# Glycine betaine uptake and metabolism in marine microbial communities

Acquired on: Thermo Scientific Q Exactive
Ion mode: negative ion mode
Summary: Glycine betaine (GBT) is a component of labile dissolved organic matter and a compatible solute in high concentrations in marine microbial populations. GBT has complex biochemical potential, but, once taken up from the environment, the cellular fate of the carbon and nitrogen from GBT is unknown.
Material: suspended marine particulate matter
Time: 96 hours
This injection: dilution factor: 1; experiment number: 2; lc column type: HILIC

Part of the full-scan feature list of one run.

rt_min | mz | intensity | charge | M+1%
14.77 | 183.067 | 1.7e5 | - | -
14.79 | 60.978 | 2.5e5 | - | -
14.84 | 60.978 | 2.2e5 | - | -
14.85 | 61.004 | 3.3e5 | - | -
14.87 | 240.871 | 1.6e5 | - | -
14.87 | 272.924 | 1.4e5 | - | -
14.87 | 198.956 | 8.6e4 | - | -
14.88 | 339.904 | 2.4e5 | - | -
14.90 | 135.944 | 1.6e5 | - | -
14.95 | 80.011 | 9.6e4 | - | -
14.96 | 90.009 | 7.2e5 | - | -
14.96 | 61.027 | 3.0e5 | - | -
14.96 | 60.957 | 2.6e5 | - | -
14.96 | 89.013 | 2.4e5 | - | -
14.96 | 96.056 | 2.2e5 | - | -
14.96 | 123.019 | 1.8e5 | - | -
14.96 | 105.935 | 1.3e5 | - | -
14.96 | 133.984 | 1.1e5 | - | -
14.96 | 103.002 | 1.0e5 | - | -
14.99 | 119.060 | 1.6e5 | - | -
14.99 | 89.023 | 1.3e5 | - | -
14.99 | 156.056 | 1.1e5 | - | -
14.99 | 214.081 | 1.1e5 | - | -
15.01 | 105.045 | 8.5e5 | - | -
15.01 | 118.040 | 6.5e5 | - | -
15.01 | 133.051 | 6.0e5 | - | -
15.01 | 146.035 | 2.3e5 | - | -
15.01 | 201.078 | 2.2e5 | - | -
15.01 | 164.046 | 2.0e5 | - | -
15.01 | 185.083 | 1.6e5 | - | -
15.01 | 174.067 | 1.5e5 | - | -
15.01 | 222.914 | 1.3e5 | - | -
15.01 | 158.071 | 1.2e5 | - | -
15.01 | 172.051 | 1.1e5 | - | -
15.02 | 121.051 | 8.7e5 | - | -
15.02 | 130.040 | 8.4e5 | - | -
15.02 | 123.055 | 7.8e5 | - | -
15.02 | 171.067 | 7.5e5 | - | -
15.02 | 159.067 | 7.4e5 | - | -
15.02 | 157.051 | 7.4e5 | - | -
